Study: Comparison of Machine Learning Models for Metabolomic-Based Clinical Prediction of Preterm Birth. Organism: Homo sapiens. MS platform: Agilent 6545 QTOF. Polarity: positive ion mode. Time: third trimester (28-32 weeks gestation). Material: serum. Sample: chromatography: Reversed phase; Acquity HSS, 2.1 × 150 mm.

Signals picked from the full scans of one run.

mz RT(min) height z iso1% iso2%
98.096 7.67 2.8e3 - - -
385.182 7.67 5.7e2 - - -
277.140 7.68 2.2e3 1 17 -
244.263 7.68 1.6e3 - - -
267.156 7.68 8.3e2 - - -
186.091 7.68 6.4e2 - - -
307.150 7.69 1.0e3 - - -
491.281 7.69 7.1e2 - - -
315.216 7.69 2.8e3 1 20 -
289.142 7.69 8.9e2 - - -
425.242 7.69 6.6e2 - - -
198.185 7.69 5.3e2 - - -
203.104 7.70 1.5e3 - - -
206.117 7.70 8.8e2 - - -
469.268 7.70 7.5e2 - - -
252.183 7.70 5.5e2 - - -
181.122 7.70 9.1e2 - - -
395.202 7.71 7.5e2 - - -
343.294 7.71 6.9e2 - - -
241.177 7.71 6.3e2 - - -
288.645 7.72 8.6e2 - - -
268.187 7.72 2.4e3 - - -
519.291 7.72 1.6e3 1 27 -
237.145 7.72 1.2e3 - - -
297.130 7.72 1.0e3 - - -
231.062 7.72 8.4e2 - - -
411.197 7.72 7.4e2 - - -
541.273 7.72 6.8e2 - - -
303.267 7.72 6.6e2 - - -
383.166 7.72 5.9e2 - - -
279.156 7.73 2.5e3 1 17 -
253.140 7.73 2.0e3 1 17 -
229.199 7.73 8.1e2 - - -
397.182 7.74 1.2e3 - - -
164.077 7.74 1.1e3 - - -
180.101 7.74 8.2e2 - - -
162.127 7.74 5.7e2 - - -
184.591 7.75 2.1e3 2 25 -
333.164 7.75 1.2e3 - - -
327.147 7.75 6.8e2 - - -
441.208 7.77 1.2e3 - - -
294.205 7.78 5.6e2 - - -
263.161 7.79 1.8e3 - - -
255.167 7.79 1.7e3 - - -
363.213 7.79 8.6e2 - - -
437.176 7.80 1.5e3 - - -
316.187 7.80 1.0e3 - - -
235.130 7.81 8.9e2 - - -
172.169 7.82 1.3e3 - - -
242.284 7.82 6.8e2 - - -
283.151 7.82 8.1e2 - - -
160.957 7.82 7.6e2 - - -
313.161 7.82 6.9e2 - - -
349.196 7.82 5.7e2 - - -
281.172 7.84 1.0e3 - - -
383.204 7.84 5.9e2 - - -
180.136 7.84 2.8e3 1 10 -
244.263 7.84 1.9e3 - - -
139.581 7.85 6.2e2 - - -
253.177 7.85 3.7e3 1 14 -
251.124 7.85 2.6e3 - - -
391.208 7.86 1.8e3 1 28 -
250.114 7.86 1.1e3 2 33 -
351.215 7.86 9.9e2 - - -
461.272 7.86 8.2e2 - - -
61.007 7.86 7.9e2 - - -
119.067 7.86 5.7e2 - - -
393.187 7.87 1.2e3 1 27 -
443.262 7.87 6.5e2 - - -
247.166 7.87 9.3e2 - - -
293.135 7.87 6.4e2 - - -
200.164 7.87 6.0e2 - - -
359.182 7.87 5.7e2 - - -
645.391 7.87 5.6e2 2 67 -
304.284 7.88 3.3e3 1 16 -
411.197 7.88 2.9e3 1 18 -
68.993 7.88 1.4e3 - - -
209.114 7.88 1.1e3 - - -
214.086 7.88 6.3e2 - - -
667.418 7.88 5.4e2 - - -
579.363 7.88 1.7e3 - - -
286.273 7.88 1.1e3 - - -
536.343 7.88 6.2e2 - - -
337.161 7.89 1.1e3 - - -
601.365 7.89 9.7e2 2 58 -
223.063 7.89 6.0e2 - - -
623.390 7.90 1.2e3 - - -
557.338 7.90 1.7e3 2 48 -
491.315 7.91 3.9e3 - - -
322.199 7.91 1.3e3 - - -
448.294 7.91 9.9e2 - - -
423.197 7.91 1.1e3 - - -
579.853 7.92 7.5e2 - - -
289.140 7.92 5.8e2 - - -
535.339 7.93 2.9e3 - - -
513.313 7.93 1.9e3 - - -
295.151 7.93 1.2e3 - - -
535.827 7.93 9.4e2 - - -
583.253 7.93 1.1e3 1 35 -
492.319 7.94 7.8e2 - - -
180.963 7.94 1.9e3 - - -
633.254 7.94 9.4e2 1 34 -
315.213 7.95 2.9e3 1 16 -
302.999 7.95 2.4e3 1 16 -
158.519 7.95 1.4e3 - - -
150.513 7.95 1.1e3 - - -
175.024 7.95 1.1e3 - - -
180.012 7.95 1.1e3 - - -
491.801 7.95 9.6e2 - - -
339.176 7.95 9.3e2 - - -
259.533 7.95 8.2e2 - - -
266.519 7.95 6.0e2 - - -
361.014 7.95 5.9e2 - - -
172.023 7.95 5.6e2 - - -
284.044 7.95 5.4e2 - - -
151.511 7.95 5.2e2 - - -
150.016 7.95 3.2e3 - - -
219.047 7.95 2.9e3 1 14 -
347.040 7.95 2.7e3 2 42 -
178.014 7.95 2.3e3 2 26 -
328.151 7.95 1.8e3 1 20 -
129.001 7.95 1.4e3 - - -
171.027 7.95 1.0e3 - - -
319.989 7.95 8.3e2 - - -
236.073 7.95 7.9e2 - - -
456.059 7.95 6.7e2 - - -
239.020 7.95 6.6e2 - - -
179.014 7.96 2.2e3 2 39 -
469.286 7.96 1.9e3 2 48 -
459.068 7.96 1.3e3 1 34 -
302.268 7.96 1.0e3 - - -
159.019 7.96 6.4e2 - - -
162.038 7.96 1.1e3 - - -
513.814 7.96 8.9e2 - - -
312.155 7.96 7.4e2 - - -
249.109 7.96 6.2e2 - - -
321.107 7.98 7.9e2 - - -
447.775 7.98 8.6e2 - - -
250.060 7.98 8.0e2 - - -
423.176 7.98 5.6e2 - - -
385.220 7.99 3.3e3 1 19 -
402.247 7.99 7.3e2 - - -
225.195 8.00 5.7e2 - - -
172.169 8.00 2.7e3 - - -
286.273 8.00 2.5e3 1 20 -
205.119 8.01 1.0e3 - - -
425.260 8.01 1.5e3 2 53 -
405.187 8.01 1.3e3 1 27 -
294.203 8.01 1.3e3 - - -
251.161 8.01 6.6e2 - - -
277.140 8.03 3.6e3 1 16 -
381.233 8.03 5.7e2 - - -
265.104 8.03 2.1e3 - - -
255.158 8.03 1.0e3 - - -
225.147 8.05 7.6e2 - - -
397.182 8.05 6.8e2 - - -
272.258 8.06 5.7e2 - - -
369.187 8.06 5.2e2 - - -
128.951 8.06 1.6e3 - - -
247.130 8.06 1.5e3 - - -
309.166 8.06 8.1e2 - - -
249.145 8.07 1.9e3 1 16 -
209.153 8.07 1.0e3 - - -
332.182 8.08 1.2e3 - - -
275.184 8.08 5.9e2 - - -
289.140 8.09 1.6e3 - - -
505.296 8.09 7.6e2 - - -
261.109 8.09 5.4e2 - - -
549.322 8.09 5.2e2 - - -
461.270 8.10 1.2e3 - - -
325.160 8.10 7.8e2 - - -
307.187 8.11 3.1e3 1 16 -
486.162 8.11 7.7e2 - - -
241.587 8.11 5.8e2 - - -
353.192 8.11 1.4e3 1 18 -
330.166 8.11 9.5e2 - - -
404.194 8.11 7.4e2 - - -
178.122 8.11 6.9e2 - - -
402.247 8.12 3.1e3 1 44 -
232.601 8.12 2.6e3 - - -
469.173 8.12 1.4e3 1 21 -
423.178 8.12 9.7e2 - - -
791.416 8.12 6.0e2 - - -
421.182 8.12 5.8e2 - - -
475.190 8.12 5.6e2 - - -
417.244 8.12 1.2e3 - - -
492.179 8.12 1.1e3 - - -
349.161 8.12 6.0e2 - - -
267.119 8.12 5.7e2 - - -
293.172 8.13 8.2e2 - - -
265.104 8.14 3.3e3 1 14 -
305.171 8.14 5.9e2 - - -
347.218 8.14 6.3e2 - - -
156.578 8.15 5.3e2 - - -
445.276 8.15 6.8e2 - - -
233.114 8.16 1.9e3 - - -
286.273 8.16 1.7e3 - - -
457.272 8.16 5.5e2 - - -
142.976 8.18 1.3e3 - - -
307.150 8.18 5.8e2 - - -
